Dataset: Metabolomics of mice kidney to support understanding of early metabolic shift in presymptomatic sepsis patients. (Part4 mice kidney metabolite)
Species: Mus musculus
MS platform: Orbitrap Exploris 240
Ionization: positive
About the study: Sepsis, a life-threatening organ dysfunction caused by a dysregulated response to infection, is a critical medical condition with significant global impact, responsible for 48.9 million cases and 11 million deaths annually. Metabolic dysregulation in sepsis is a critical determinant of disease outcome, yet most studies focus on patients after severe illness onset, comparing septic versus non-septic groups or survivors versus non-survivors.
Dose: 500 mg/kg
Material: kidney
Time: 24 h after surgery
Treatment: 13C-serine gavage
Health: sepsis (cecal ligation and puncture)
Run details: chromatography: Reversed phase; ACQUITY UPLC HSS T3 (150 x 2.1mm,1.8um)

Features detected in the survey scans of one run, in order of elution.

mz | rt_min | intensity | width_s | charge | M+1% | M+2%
368.425 | 10.81 | 3.3e5 | 64 | 1 | 29 | -
694.496 | 10.81 | 1.9e5 | 47 | - | - | -
512.416 | 10.82 | 6.1e5 | 6 | - | - | -
617.385 | 10.84 | 7.5e5 | 5 | 2 | 74 | -
468.390 | 10.85 | 5.1e5 | 7 | 1 | 29 | -
424.363 | 10.86 | 3.2e5 | 7 | - | - | -
485.356 | 10.86 | 1.5e5 | 4 | - | - | -
595.372 | 10.87 | 8.5e5 | 5 | 2 | 72 | -
336.326 | 10.88 | 3.4e5 | 11 | 1 | 24 | -
573.359 | 10.90 | 9.3e5 | 5 | 2 | 68 | -
463.343 | 10.90 | 2.0e5 | 5 | - | - | -
441.330 | 10.91 | 2.0e5 | 4 | - | - | -
540.447 | 10.92 | 3.5e5 | 5 | 1 | 37 | -
620.404 | 10.92 | 1.9e5 | 5 | - | - | -
628.463 | 10.93 | 2.5e5 | 7 | - | - | -
551.346 | 10.94 | 8.7e5 | 6 | 2 | 72 | -
399.359 | 10.95 | 4.7e5 | 5 | 1 | 29 | -
584.438 | 10.96 | 2.6e5 | 7 | 1 | 36 | -
776.573 | 10.97 | 1.7e5 | 5 | 1 | 49 | -
529.332 | 10.98 | 8.1e5 | 5 | 2 | 54 | -
732.547 | 10.99 | 3.2e5 | 5 | 1 | 49 | -
584.472 | 11.00 | 1.8e5 | 5 | - | - | -
507.319 | 11.02 | 5.9e5 | 6 | 2 | 63 | -
253.214 | 11.03 | 7.2e5 | 5 | 1 | 15 | -
688.521 | 11.03 | 5.2e5 | 5 | 1 | 37 | -
255.232 | 11.03 | 3.5e5 | 9 | - | - | -
540.411 | 11.03 | 2.6e5 | 7 | 1 | 27 | -
237.221 | 11.03 | 1.7e5 | 6 | - | - | -
644.495 | 11.05 | 7.2e5 | 5 | 1 | 31 | -
485.306 | 11.05 | 3.9e5 | 5 | - | - | -
952.578 | 11.05 | 1.8e5 | 6 | 1 | 67 | -
496.385 | 11.06 | 2.1e5 | 6 | - | - | -
522.356 | 11.07 | 9.3e5 | 7 | 1 | 33 | -
600.468 | 11.08 | 9.1e5 | 5 | 1 | 32 | -
908.553 | 11.08 | 3.1e5 | 5 | 1 | 53 | -
413.266 | 11.09 | 1.0e6 | 11 | 1 | 33 | -
71.086 | 11.10 | 2.4e5 | 16 | - | - | -
672.490 | 11.10 | 1.8e5 | 5 | - | - | -
556.442 | 11.11 | 1.1e6 | 5 | 1 | 32 | -
864.526 | 11.13 | 3.6e5 | 6 | 1 | 61 | -
429.240 | 11.14 | 1.9e5 | 11 | - | - | -
312.362 | 11.14 | 1.8e5 | 11 | - | - | -
358.368 | 11.14 | 1.4e5 | 6 | - | - | -
512.416 | 11.15 | 1.2e6 | 5 | 1 | 30 | 7
468.390 | 11.17 | 1.2e6 | 5 | 1 | 23 | -
820.500 | 11.17 | 4.2e5 | 6 | 1 | 50 | -
292.285 | 11.18 | 3.4e5 | 5 | - | - | -
297.241 | 11.18 | 1.9e5 | 6 | - | - | -
659.288 | 11.19 | 3.3e5 | 5 | - | - | -
675.261 | 11.19 | 1.5e5 | 5 | - | - | -
424.364 | 11.20 | 1.3e6 | 5 | 1 | 32 | 8
637.305 | 11.20 | 2.4e5 | 6 | 1 | 47 | -
380.337 | 11.21 | 9.0e5 | 5 | 1 | 22 | -
363.311 | 11.21 | 5.8e5 | 5 | 1 | 29 | -
776.474 | 11.21 | 3.7e5 | 6 | 1 | 53 | -
319.284 | 11.22 | 9.3e5 | 5 | 1 | 20 | -
336.311 | 11.22 | 6.5e5 | 5 | 1 | 21 | -
294.920 | 11.23 | 7.5e5 | 3 | - | - | -
485.811 | 11.23 | 6.9e5 | 3 | - | - | -
503.822 | 11.23 | 3.4e5 | 3 | - | - | -
507.793 | 11.23 | 1.8e5 | 12 | - | - | -
732.447 | 11.26 | 3.8e5 | 5 | 1 | 47 | -
734.570 | 11.26 | 1.6e5 | 89 | - | - | -
269.248 | 11.27 | 3.6e5 | 6 | - | - | -
556.342 | 11.28 | 1.6e5 | 5 | - | - | -
688.421 | 11.29 | 2.9e5 | 6 | 1 | 52 | -
496.385 | 11.29 | 2.0e5 | 6 | - | - | -
644.395 | 11.32 | 2.3e5 | 6 | 1 | 57 | -
280.263 | 11.32 | 2.0e5 | 6 | - | - | -
600.368 | 11.33 | 1.9e5 | 6 | 1 | 53 | -
349.238 | 11.33 | 1.7e5 | 5 | - | - | -
289.274 | 11.40 | 2.2e5 | 16 | - | - | -
790.589 | 11.40 | 1.6e5 | 8 | - | - | -
746.563 | 11.41 | 2.9e5 | 7 | 1 | 55 | -
703.540 | 11.41 | 1.7e5 | 9 | - | - | -
702.537 | 11.44 | 4.1e5 | 8 | - | - | -
658.510 | 11.45 | 6.1e5 | 8 | 1 | 36 | -
703.576 | 11.49 | 1.8e5 | 46 | 1 | 46 | -
513.415 | 11.49 | 1.7e5 | 21 | - | - | -
614.484 | 11.51 | 8.6e5 | 8 | 1 | 32 | -
553.408 | 11.52 | 5.6e5 | 23 | - | - | -
570.458 | 11.53 | 8.8e5 | 9 | 1 | 36 | 11
548.452 | 11.53 | 2.0e5 | 24 | - | - | -
554.410 | 11.55 | 1.7e5 | 20 | - | - | -
526.432 | 11.56 | 9.4e5 | 9 | 1 | 32 | -
660.309 | 11.60 | 9.0e5 | 118 | - | - | -
482.405 | 11.60 | 8.3e5 | 9 | 1 | 29 | -
683.294 | 11.63 | 6.8e5 | 114 | - | - | -
371.363 | 11.63 | 2.7e5 | 5 | - | - | -
438.379 | 11.64 | 6.0e5 | 9 | 1 | 32 | -
394.353 | 11.64 | 2.5e5 | 11 | - | - | -
237.221 | 11.64 | 1.4e5 | 8 | - | - | -
377.326 | 11.64 | 1.4e5 | 20 | - | - | -
255.232 | 11.65 | 3.9e5 | 7 | - | - | -
339.251 | 11.65 | 1.7e5 | 5 | - | - | -
272.258 | 11.66 | 2.0e5 | 6 | - | - | -
698.264 | 11.68 | 9.8e5 | 116 | - | - | -
315.253 | 11.68 | 4.7e5 | 5 | 1 | 22 | -
661.312 | 11.68 | 2.9e5 | 100 | - | - | -
284.331 | 11.70 | 2.0e5 | 8 | - | - | -
371.316 | 11.73 | 1.1e6 | 12 | 1 | 26 | -
340.358 | 11.74 | 2.1e5 | 22 | - | - | -
554.176 | 11.75 | 5.8e5 | 5 | 1 | 48 | 31
371.101 | 11.76 | 3.1e5 | 5 | 1 | 28 | -
393.298 | 11.76 | 2.5e5 | 12 | 1 | 32 | -
658.510 | 11.77 | 5.1e5 | 7 | - | - | -
615.487 | 11.83 | 2.2e5 | 8 | - | - | -
430.389 | 11.84 | 7.6e5 | 6 | 1 | 25 | -
369.384 | 11.84 | 2.1e5 | 9 | - | - | -
699.268 | 11.85 | 3.3e5 | 80 | - | - | -
526.431 | 11.89 | 8.4e5 | 8 | 1 | 32 | -
691.351 | 11.89 | 1.8e5 | 14 | - | - | -
686.505 | 11.89 | 1.8e5 | 9 | - | - | -
377.229 | 11.91 | 2.3e5 | 5 | - | - | -
427.378 | 11.92 | 2.1e5 | 45 | - | - | -
270.279 | 11.92 | 1.8e5 | 6 | - | - | -
482.405 | 11.94 | 8.2e5 | 8 | - | - | -
642.479 | 11.97 | 2.4e5 | 10 | 1 | 37 | -
300.290 | 11.99 | 4.0e5 | 6 | - | - | -
388.394 | 11.99 | 2.7e5 | 7 | 1 | 25 | -
533.280 | 12.00 | 2.1e5 | 6 | - | - | -
598.453 | 12.03 | 3.0e5 | 9 | 1 | 36 | -
554.429 | 12.08 | 3.2e5 | 8 | 1 | 39 | -
87.077 | 12.11 | 2.3e5 | 25 | - | - | -
702.536 | 12.14 | 1.4e5 | 5 | - | - | -
510.400 | 12.16 | 2.9e5 | 10 | 1 | 32 | -
658.510 | 12.18 | 1.8e5 | 7 | - | - | -
278.245 | 12.19 | 8.8e5 | 6 | 1 | 19 | -
466.374 | 12.22 | 2.2e5 | 10 | - | - | -
614.484 | 12.22 | 2.1e5 | 7 | 1 | 34 | -
344.316 | 12.22 | 1.7e5 | 5 | - | - | -
87.085 | 12.27 | 2.0e5 | 7 | - | - | -
570.458 | 12.28 | 2.8e5 | 7 | - | - | -
297.279 | 12.28 | 1.6e5 | 9 | - | - | -
526.432 | 12.32 | 2.8e5 | 8 | 1 | 30 | -
482.405 | 12.38 | 2.7e5 | 8 | - | - | -
598.453 | 12.40 | 2.5e5 | 8 | 1 | 35 | -
385.379 | 12.40 | 1.9e5 | 7 | - | - | -
331.284 | 12.41 | 9.0e5 | 7 | 1 | 19 | -
438.379 | 12.41 | 2.8e5 | 7 | - | - | -
439.379 | 12.41 | 2.3e5 | 28 | 1 | 32 | -
313.274 | 12.42 | 8.5e5 | 7 | 1 | 18 | -
289.274 | 12.42 | 2.9e5 | 8 | - | - | -
369.240 | 12.42 | 2.3e5 | 5 | - | - | -
427.303 | 12.43 | 2.2e5 | 10 | - | - | -
394.353 | 12.43 | 2.0e5 | 9 | - | - | -
87.077 | 12.45 | 2.5e5 | 80 | - | - | -
350.327 | 12.45 | 1.6e5 | 9 | - | - | -
333.300 | 12.46 | 2.4e5 | 9 | - | - | -
554.429 | 12.46 | 2.4e5 | 7 | 1 | 41 | -
479.371 | 12.47 | 3.4e5 | 32 | 1 | 30 | -
348.275 | 12.48 | 2.7e5 | 6 | - | - | -
510.400 | 12.53 | 2.2e5 | 7 | - | - | -
466.374 | 12.61 | 1.4e5 | 7 | - | - | -
672.526 | 12.68 | 1.9e5 | 13 | 1 | 45 | -
628.500 | 12.73 | 2.6e5 | 12 | - | - | -
584.473 | 12.76 | 3.6e5 | 12 | 1 | 33 | -
540.447 | 12.83 | 4.5e5 | 13 | - | - | -
496.421 | 12.87 | 4.3e5 | 13 | 1 | 31 | -
452.395 | 12.91 | 3.5e5 | 13 | 1 | 29 | -
304.261 | 12.91 | 3.1e5 | 5 | - | - | -
282.279 | 12.92 | 1.1e6 | 7 | 1 | 20 | -
408.368 | 12.95 | 1.4e5 | 14 | - | - | -
388.323 | 13.00 | 3.0e5 | 7 | - | - | -
363.330 | 13.00 | 2.2e5 | 6 | - | - | -
628.500 | 13.00 | 1.6e5 | 7 | - | - | -
239.237 | 13.01 | 9.1e5 | 6 | 1 | 15 | -
374.307 | 13.01 | 6.6e5 | 7 | 1 | 24 | -
373.311 | 13.01 | 2.1e5 | 6 | - | - | -
357.281 | 13.02 | 2.4e5 | 7 | - | - | -
257.248 | 13.02 | 2.2e5 | 7 | - | - | -
393.278 | 13.02 | 2.1e5 | 7 | - | - | -
686.577 | 13.02 | 1.7e5 | 3 | - | - | -
431.209 | 13.02 | 1.7e5 | 5 | - | - | -
362.327 | 13.03 | 8.5e5 | 7 | - | - | -
379.263 | 13.03 | 2.8e5 | 7 | - | - | -
691.529 | 13.03 | 2.3e5 | 5 | 1 | 47 | -
806.570 | 13.06 | 4.6e5 | 78 | 1 | 56 | -
496.421 | 13.16 | 2.3e5 | 8 | 1 | 31 | -
87.084 | 13.21 | 2.3e5 | 9 | - | - | -
628.500 | 13.22 | 1.8e5 | 10 | - | - | -
584.473 | 13.25 | 2.1e5 | 11 | 1 | 43 | -
540.447 | 13.32 | 2.8e5 | 9 | 1 | 27 | -
503.822 | 13.33 | 2.9e5 | 3 | - | - | -
471.796 | 13.33 | 1.8e5 | 3 | - | - | -
496.421 | 13.37 | 2.6e5 | 11 | 1 | 34 | -
452.395 | 13.44 | 1.9e5 | 12 | - | - | -
303.289 | 13.54 | 1.5e5 | 10 | - | - | -
427.392 | 13.55 | 1.9e5 | 7 | - | - | -
366.373 | 13.72 | 2.5e5 | 31 | - | - | -
628.499 | 13.77 | 1.8e5 | 7 | - | - | -
281.246 | 13.80 | 1.5e5 | 8 | - | - | -
584.473 | 13.84 | 2.0e5 | 8 | 1 | 30 | -
540.447 | 13.91 | 2.4e5 | 8 | 1 | 36 | -
496.421 | 13.99 | 2.9e5 | 7 | 1 | 36 | -
452.395 | 14.03 | 2.6e5 | 7 | 1 | 31 | -
303.289 | 14.06 | 2.5e5 | 7 | - | - | -
408.368 | 14.08 | 2.0e5 | 7 | - | - | -
364.342 | 14.12 | 1.6e5 | 7 | - | - | -
297.279 | 14.16 | 1.5e5 | 11 | - | - | -
294.920 | 14.19 | 6.1e5 | 3 | - | - | -
503.822 | 14.19 | 4.2e5 | 4 | - | - | -
149.961 | 14.28 | 5.4e5 | 3 | - | - | -
469.800 | 14.29 | 1.4e6 | 4 | - | - | -
507.794 | 14.29 | 1.3e6 | 3 | - | - | -
481.818 | 14.29 | 1.3e6 | 3 | - | - | -
521.773 | 14.29 | 1.2e6 | 3 | - | - | -
502.839 | 14.29 | 1.0e6 | 3 | - | - | -
499.829 | 14.29 | 9.9e5 | 4 | - | - | -
308.899 | 14.29 | 6.0e5 | 3 | - | - | -
430.347 | 14.29 | 5.8e5 | 3 | - | - | -
181.987 | 14.29 | 4.7e5 | 4 | - | - | -
292.925 | 14.29 | 4.4e5 | 4 | - | - | -
467.802 | 14.29 | 4.0e5 | 3 | - | - | -
148.977 | 14.29 | 3.6e5 | 8 | - | - | -
119.959 | 14.29 | 3.4e5 | 3 | - | - | -
632.277 | 14.29 | 2.8e5 | 37 | - | - | -
330.845 | 14.29 | 2.3e5 | 4 | - | - | -
548.452 | 14.29 | 2.1e5 | 22 | - | - | -
131.950 | 14.29 | 2.1e5 | 10 | - | - | -
521.830 | 14.29 | 1.8e5 | 5 | - | - | -
134.959 | 14.29 | 1.8e5 | 7 | - | - | -
655.262 | 14.32 | 1.8e5 | 41 | - | - | -
471.796 | 14.34 | 6.7e5 | 3 | - | - | -
521.773 | 14.34 | 4.2e5 | 3 | - | - | -
670.233 | 14.38 | 3.0e5 | 46 | - | - | -
485.811 | 14.39 | 1.1e6 | 3 | - | - | -
503.822 | 14.39 | 6.7e5 | 3 | - | - | -
471.796 | 14.39 | 3.2e5 | 3 | - | - | -
654.259 | 14.40 | 5.8e5 | 49 | - | - | -
649.304 | 14.44 | 3.7e5 | 37 | - | - | -
356.279 | 14.49 | 1.5e5 | 8 | - | - | -
471.796 | 14.50 | 8.4e5 | 3 | - | - | -
294.920 | 14.50 | 5.3e5 | 3 | - | - | -
507.793 | 14.50 | 4.4e5 | 3 | - | - | -
367.281 | 14.78 | 1.7e5 | 7 | - | - | -
412.379 | 14.82 | 2.7e5 | 8 | - | - | -
362.298 | 14.91 | 2.8e5 | 9 | 2 | 61 | -
628.195 | 14.92 | 3.6e5 | 7 | - | - | -
